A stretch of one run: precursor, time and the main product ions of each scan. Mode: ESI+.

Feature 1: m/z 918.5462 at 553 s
(782.568,10000)  (146.985,9307)  (783.572,5542)  (599.504,5034)  (723.497,3647)  (600.500,1782)  (782.431,1581)  (577.515,1484)  (784.596,1290)  (840.639,1248)  (724.503,1172)  (724.462,1068)  (841.699,1047)  (780.526,978)

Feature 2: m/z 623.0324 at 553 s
(623.035,10000)  (540.008,9236)  (558.015,4250)  (477.999,3420)  (393.962,2471)  (541.013,2400)  (455.984,2345)  (539.898,1690)  (475.973,1475)  (395.967,1371)  (291.943,1164)  (413.962,1164)  (340.353,1124)  (413.983,1108)

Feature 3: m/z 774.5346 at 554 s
(184.075,10000)  (774.543,4651)  (185.993,1782)  (167.982,1455)  (185.080,692)  (337.261,597)  (339.282,572)  (733.519,539)  (146.993,481)  (772.570,406)  (771.500,390)  (98.991,327)  (120.968,323)  (260.951,323)

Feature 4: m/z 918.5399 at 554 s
(782.560,10000)  (146.983,7524)  (723.489,5835)  (599.499,5830)  (783.565,3862)  (724.504,2170)  (577.467,1742)  (600.502,1643)  (600.442,1494)  (577.508,1482)  (784.575,1414)  (164.995,1309)  (752.557,1215)  (840.657,1054)

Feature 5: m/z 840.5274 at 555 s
(184.075,10000)  (782.577,2871)  (146.985,2112)  (783.569,1862)  (774.543,1649)  (723.494,1395)  (185.076,1263)  (186.081,1136)  (577.523,942)  (724.462,912)  (599.488,810)  (775.543,801)  (600.504,789)  (784.561,687)

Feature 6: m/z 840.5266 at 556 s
(184.075,10000)  (782.567,3015)  (146.983,2029)  (723.498,1525)  (774.543,1293)  (783.559,1271)  (599.504,1021)  (782.492,830)  (185.082,792)  (600.516,740)  (167.979,736)  (577.512,660)  (775.525,576)  (724.480,552)

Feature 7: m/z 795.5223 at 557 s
(184.077,10000)  (146.985,3396)  (457.233,2771)  (459.247,2661)  (795.523,1148)  (655.568,1136)  (441.234,1055)  (611.499,997)  (458.227,956)  (460.253,806)  (441.181,765)  (612.503,759)  (164.013,736)  (123.123,719)

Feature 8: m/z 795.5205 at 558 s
(184.073,10000)  (459.250,3711)  (146.986,3679)  (457.225,3608)  (656.555,1603)  (337.279,1186)  (460.262,1173)  (339.286,1147)  (611.495,1089)  (337.253,859)  (458.238,859)  (441.229,731)  (625.537,731)  (599.536,679)

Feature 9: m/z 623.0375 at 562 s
(540.006,10000)  (623.038,6317)  (477.989,5362)  (558.014,3981)  (393.973,3532)  (351.964,2634)  (455.980,2421)  (475.999,2351)  (541.008,2221)  (413.984,2185)  (415.982,2079)  (395.975,1972)  (340.355,1866)  (331.940,1795)

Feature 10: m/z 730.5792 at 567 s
(184.074,10000)  (589.549,2688)  (590.541,1277)  (306.282,838)  (158.965,557)  (727.469,491)  (686.438,487)  (185.064,469)  (245.228,456)  (307.280,412)  (216.923,399)  (184.022,386)  (115.071,377)  (263.239,364)

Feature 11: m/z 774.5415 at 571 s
(184.075,10000)  (774.533,5698)  (185.990,1349)  (167.979,1249)  (339.279,1155)  (325.216,952)  (771.487,904)  (337.264,828)  (158.973,648)  (185.079,629)  (429.280,606)  (164.005,582)  (184.031,558)  (146.980,492)

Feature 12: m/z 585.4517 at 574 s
(585.453,10000)  (529.381,1311)  (107.972,627)  (474.341,562)  (133.982,554)  (128.953,546)

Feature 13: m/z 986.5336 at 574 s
(782.556,10000)  (783.572,3232)  (723.485,2482)  (146.986,1832)  (599.504,1760)  (783.497,1616)  (724.490,1262)  (780.553,1176)  (600.508,967)  (774.556,649)  (784.560,642)  (226.945,635)  (723.433,635)  (783.444,627)

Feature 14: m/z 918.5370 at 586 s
(146.985,10000)  (782.573,9604)  (783.567,5874)  (599.487,3752)  (723.486,3401)  (257.135,2192)  (578.530,1956)  (600.506,1910)  (577.500,1758)  (784.558,1743)  (782.437,1469)  (724.504,1438)  (685.445,1301)  (685.416,1225)

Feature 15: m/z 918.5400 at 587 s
(782.560,10000)  (146.985,8076)  (723.479,4121)  (599.491,3684)  (783.560,3289)  (724.496,2332)  (600.496,1943)  (577.498,1354)  (686.431,1131)  (257.139,1110)  (578.535,1110)  (784.560,861)  (782.387,826)  (600.447,819)

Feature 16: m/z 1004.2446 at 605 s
(1004.249,10000)  (808.580,4428)  (226.935,2037)  (833.590,1610)  (782.562,1591)  (299.062,1540)  (723.484,1439)  (625.530,1419)  (371.108,1368)  (809.603,1348)  (358.064,1287)  (749.521,1266)  (373.089,1166)  (782.520,1044)

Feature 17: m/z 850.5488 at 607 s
(782.573,10000)  (146.982,8613)  (599.495,3718)  (783.562,3301)  (723.485,3164)  (577.520,2050)  (784.580,1383)  (577.483,1061)  (724.478,959)  (723.369,876)  (783.466,876)  (782.460,864)  (784.518,858)  (600.469,822)

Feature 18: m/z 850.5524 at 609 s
(782.560,10000)  (146.983,7720)  (783.562,5396)  (723.497,4050)  (599.496,3708)  (724.494,2410)  (600.501,2080)  (784.565,1646)  (577.525,1539)  (578.528,1444)  (577.466,1350)  (723.422,1327)  (782.467,942)  (725.494,842)

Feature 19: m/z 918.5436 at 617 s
(782.566,10000)  (723.482,4497)  (783.571,3555)  (146.981,3540)  (599.495,2649)  (577.529,2461)  (600.504,1854)  (226.956,1619)  (724.489,1443)  (782.444,1126)  (784.574,991)  (578.523,883)  (722.460,796)  (783.486,742)

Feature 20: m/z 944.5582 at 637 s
(808.588,10000)  (146.984,7061)  (749.504,6299)  (809.594,4312)  (809.536,2661)  (810.589,1709)  (625.477,1611)  (626.511,1521)  (625.514,1432)  (603.544,1375)  (625.425,1301)  (216.926,1139)  (626.548,1115)  (226.931,1001)

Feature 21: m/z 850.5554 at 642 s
(782.565,10000)  (146.985,9463)  (723.488,8555)  (599.500,6445)  (783.570,4937)  (723.444,3296)  (577.510,2627)  (724.504,2617)  (599.432,2452)  (784.586,1696)  (600.500,1483)  (578.516,1120)  (782.469,1025)  (724.292,1010)

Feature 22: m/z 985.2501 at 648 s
(782.569,10000)  (299.068,3359)  (723.504,2791)  (985.247,2130)  (239.096,2014)  (355.068,1486)  (226.952,1221)  (783.580,1213)  (724.481,1182)  (723.432,1120)  (783.549,1120)  (300.068,1104)  (599.504,1104)  (241.098,1073)

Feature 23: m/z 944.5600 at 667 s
(146.987,10000)  (808.586,8975)  (809.587,5864)  (749.494,3691)  (625.527,2654)  (626.525,2251)  (750.484,1455)  (603.532,1375)  (226.959,1338)  (808.428,1338)  (627.502,1060)  (625.409,1046)  (749.418,877)  (158.973,826)

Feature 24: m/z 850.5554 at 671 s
(146.982,10000)  (782.559,8071)  (599.485,6050)  (723.495,4124)  (783.561,3774)  (577.522,3457)  (724.481,1855)  (600.484,1776)  (578.521,1379)  (725.463,1277)  (782.433,1205)  (724.402,1078)  (784.565,959)  (467.253,856)

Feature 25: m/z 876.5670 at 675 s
(808.577,10000)  (146.983,8721)  (749.503,5513)  (809.587,5234)  (625.506,4497)  (808.504,2260)  (750.503,2095)  (809.501,1814)  (810.566,1313)  (603.544,1160)  (603.516,1138)  (626.512,1116)  (627.519,1105)  (751.514,1072)

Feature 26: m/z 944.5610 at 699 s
(808.584,10000)  (146.985,3938)  (749.505,3445)  (809.582,3354)  (625.521,2578)  (808.511,2085)  (810.605,1902)  (626.519,1696)  (750.502,1689)  (625.468,1549)  (750.445,1171)  (603.526,1018)  (226.956,829)  (808.457,775)

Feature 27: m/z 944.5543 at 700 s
(808.582,10000)  (146.983,6758)  (625.496,4871)  (749.511,4380)  (809.571,3621)  (750.510,3513)  (810.581,2346)  (626.512,1365)  (226.954,1296)  (603.539,1212)  (604.532,1196)  (627.513,959)  (465.221,844)  (146.938,790)

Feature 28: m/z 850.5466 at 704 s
(782.560,10000)  (146.983,9785)  (723.496,4456)  (599.496,3171)  (783.544,2512)  (784.575,1863)  (577.508,1848)  (723.424,1685)  (724.499,1500)  (164.997,1205)  (158.969,1168)  (600.496,1072)  (578.510,924)  (782.433,917)

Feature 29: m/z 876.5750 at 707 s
(808.581,10000)  (146.984,9160)  (625.516,5830)  (809.582,4912)  (749.499,4250)  (603.527,3489)  (810.574,2410)  (626.524,1899)  (750.526,1624)  (750.427,745)  (226.954,727)  (158.964,721)  (604.426,692)  (604.542,604)

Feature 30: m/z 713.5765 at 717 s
(317.210,10000)  (713.579,4622)  (318.191,932)  (373.225,778)  (437.227,678)  (440.781,539)  (306.948,524)

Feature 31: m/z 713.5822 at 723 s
(317.205,10000)  (713.580,4502)  (318.212,1899)  (319.209,1086)  (147.119,705)  (317.310,581)  (308.888,549)  (226.960,522)  (318.161,484)  (319.182,409)  (711.364,393)  (158.968,382)  (163.053,366)

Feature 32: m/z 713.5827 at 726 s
(317.205,10000)  (713.576,4775)  (318.210,4399)  (317.133,1094)  (226.954,864)  (319.218,733)  (316.992,602)  (135.003,536)  (272.958,432)  (392.004,416)  (317.097,399)  (358.052,388)  (318.156,383)  (711.656,378)

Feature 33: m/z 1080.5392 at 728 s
(808.585,10000)  (809.579,4575)  (749.485,2346)  (146.986,1761)  (226.949,1302)  (164.917,1207)  (362.940,881)  (625.518,866)  (782.578,844)  (942.486,822)  (876.575,807)  (782.422,755)  (750.515,740)  (146.957,725)

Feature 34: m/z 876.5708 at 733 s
(808.585,10000)  (146.984,6582)  (749.508,5391)  (625.514,4680)  (809.586,4282)  (750.515,2522)  (603.533,2015)  (626.515,1891)  (226.956,1472)  (810.598,1248)  (430.914,988)  (604.539,754)  (362.926,737)  (751.517,734)

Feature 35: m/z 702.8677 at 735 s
(226.953,10000)  (158.966,2255)  (362.920,1038)  (430.911,445)  (294.941,386)

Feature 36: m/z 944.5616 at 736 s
(808.577,10000)  (809.590,4846)  (146.984,4612)  (749.509,3799)  (625.514,3149)  (750.512,2529)  (603.536,1663)  (226.949,1582)  (810.580,1543)  (808.481,1483)  (626.523,1445)  (604.548,805)  (809.493,759)  (751.532,710)

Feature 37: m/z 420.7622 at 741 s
(335.165,10000)  (163.018,4692)  (184.073,3845)  (125.002,3215)  (333.154,2239)  (189.008,2220)  (334.170,1971)  (336.170,1962)  (181.031,1729)  (353.180,1564)  (225.041,1348)  (191.000,1318)  (351.155,1245)  (355.197,1170)

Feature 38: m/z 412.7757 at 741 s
(337.204,10000)  (338.208,2233)  (319.192,2201)  (163.019,1658)  (355.215,1429)  (359.251,828)  (320.200,612)  (360.222,500)  (125.001,424)  (184.072,421)  (360.171,385)  (341.199,354)  (216.977,345)  (357.219,303)

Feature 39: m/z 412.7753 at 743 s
(337.203,10000)  (338.206,1866)  (355.215,1389)  (319.191,1367)  (163.020,1150)  (359.246,761)  (184.072,662)  (360.225,614)  (125.001,532)  (341.231,454)  (320.198,421)  (181.027,410)  (216.978,378)  (339.223,364)

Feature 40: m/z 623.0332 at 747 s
(540.005,10000)  (623.031,7601)  (477.990,3313)  (558.017,3232)  (393.971,1968)  (475.990,1878)  (455.989,1500)  (413.974,1303)  (541.004,1111)  (351.961,963)  (415.971,930)  (331.951,905)  (289.945,713)  (353.964,571)

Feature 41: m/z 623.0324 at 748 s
(540.007,10000)  (623.030,9743)  (477.988,3742)  (558.011,3168)  (393.969,2677)  (475.994,2502)  (415.972,2171)  (331.954,1755)  (455.985,1730)  (541.011,1724)  (413.979,1311)  (333.949,789)  (289.941,769)  (478.988,733)

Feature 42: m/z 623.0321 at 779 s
(540.007,10000)  (623.032,8383)  (477.989,3877)  (558.014,2994)  (455.990,2573)  (393.972,2405)  (475.991,1902)  (415.971,1526)  (331.952,1328)  (413.979,1319)  (541.006,1095)  (351.959,1054)  (289.942,876)  (457.982,823)

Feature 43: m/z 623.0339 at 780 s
(540.007,10000)  (623.033,8586)  (477.990,4161)  (558.016,3417)  (475.989,2655)  (393.972,2267)  (455.988,1875)  (413.977,1574)  (415.975,1380)  (541.013,1206)  (331.955,1160)  (351.962,1138)  (289.942,785)  (457.978,760)

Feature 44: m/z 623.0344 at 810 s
(540.006,10000)  (623.031,9044)  (477.991,4361)  (558.019,3517)  (475.992,2200)  (455.986,2163)  (393.970,2134)  (413.978,1696)  (331.950,1628)  (541.009,1481)  (415.967,1241)  (351.959,1196)  (457.979,684)  (289.947,600)

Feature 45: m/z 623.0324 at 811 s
(540.005,10000)  (623.032,9060)  (477.989,3895)  (558.017,3240)  (475.995,2486)  (393.970,2259)  (455.990,1957)  (415.973,1747)  (331.955,1422)  (541.006,1274)  (413.976,1135)  (351.959,942)  (457.985,688)  (287.953,579)

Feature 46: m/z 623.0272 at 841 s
(540.003,10000)  (623.029,9844)  (477.986,3716)  (558.014,3438)  (393.971,2320)  (475.986,2310)  (455.987,1965)  (413.976,1702)  (415.969,1469)  (541.008,1310)  (331.954,1291)  (351.961,1039)  (353.956,856)  (457.981,742)

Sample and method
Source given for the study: animalia
Instrument: maXis
Preparation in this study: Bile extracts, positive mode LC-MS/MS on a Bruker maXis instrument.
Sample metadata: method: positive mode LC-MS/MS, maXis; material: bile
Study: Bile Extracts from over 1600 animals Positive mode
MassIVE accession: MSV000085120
